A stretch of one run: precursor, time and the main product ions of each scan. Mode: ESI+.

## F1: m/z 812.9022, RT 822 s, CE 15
               Mass  relative abundance
           432.4995                 709
           447.2437                 727
           463.1823                 582
           487.6929                 782
           592.3256                 727
           630.6369                 818
           661.5645                 836
           701.6383                 782
           736.6230                 618
           766.4430                1000

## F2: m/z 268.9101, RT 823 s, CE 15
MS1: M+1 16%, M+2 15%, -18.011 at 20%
               Mass  relative abundance
           125.8900                 757
           127.0623                 514
           143.0711                 336
           149.9041                 399
           162.8280                1000
           164.1718                 402
           166.9348                 383
           167.9189                 659
           169.8742                 568
           185.8838                 355

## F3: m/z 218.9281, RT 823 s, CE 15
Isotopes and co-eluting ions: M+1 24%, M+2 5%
               Mass  relative abundance
           109.0127                1000
           118.9207                 951
           120.9516                 439
           134.9184                 708
           136.9312                 951
           154.9452                 537
           165.0380                 366
           174.1035                 756
           194.9303                 487
           203.0225                 483

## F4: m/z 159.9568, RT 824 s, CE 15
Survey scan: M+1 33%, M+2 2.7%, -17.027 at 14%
               Mass  relative abundance
           133.0633                1000

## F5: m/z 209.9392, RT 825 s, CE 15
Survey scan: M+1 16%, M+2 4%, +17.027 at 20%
               Mass  relative abundance
           104.9573                 322
           113.9648                 441
           143.8624                 390
           149.9076                1000
           150.0195                 322
           150.9211                 458
           151.8952                 441
           167.9181                 813
           187.8689                 356
           192.8752                 619

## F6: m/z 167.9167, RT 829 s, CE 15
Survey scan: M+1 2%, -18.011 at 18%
               Mass  relative abundance
           109.9603                 297
           112.9559                1000
           113.9658                 250
           127.0520                 234
           130.9595                 344
           130.9670                 531
           152.0639                 234

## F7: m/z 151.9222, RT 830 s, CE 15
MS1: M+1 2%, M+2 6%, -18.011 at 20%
               Mass  relative abundance
           111.9715                 920
           113.9647                1000

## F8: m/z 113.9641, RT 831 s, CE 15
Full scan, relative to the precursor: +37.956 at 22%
               Mass  relative abundance
           102.3584                 849
           103.1448                1000
           110.1873                 903

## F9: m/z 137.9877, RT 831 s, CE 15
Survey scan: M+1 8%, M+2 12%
               Mass  relative abundance
           100.9570                 951
           116.8304                1000

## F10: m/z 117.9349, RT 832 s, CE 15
               Mass  relative abundance
           103.0556                1000

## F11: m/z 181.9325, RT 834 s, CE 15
               Mass  relative abundance
           100.9375                 543
           113.9160                1000
           116.1071                 428
           120.0912                 514
           134.8897                 886
           136.9056                 514
           159.8940                 543
           161.8627                 714
           164.0934                 514
           165.1717                 714

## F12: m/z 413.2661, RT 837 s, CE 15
               Mass  relative abundance
           155.0593                 438
           174.8974                 475
           233.8566                 508
           248.8258                 864
           249.8136                 508
           293.8235                 559
           311.8380                 763
           322.7654                 559
           340.7852                 407
           396.0791                1000

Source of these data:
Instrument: Waters SYNAPT G2-S
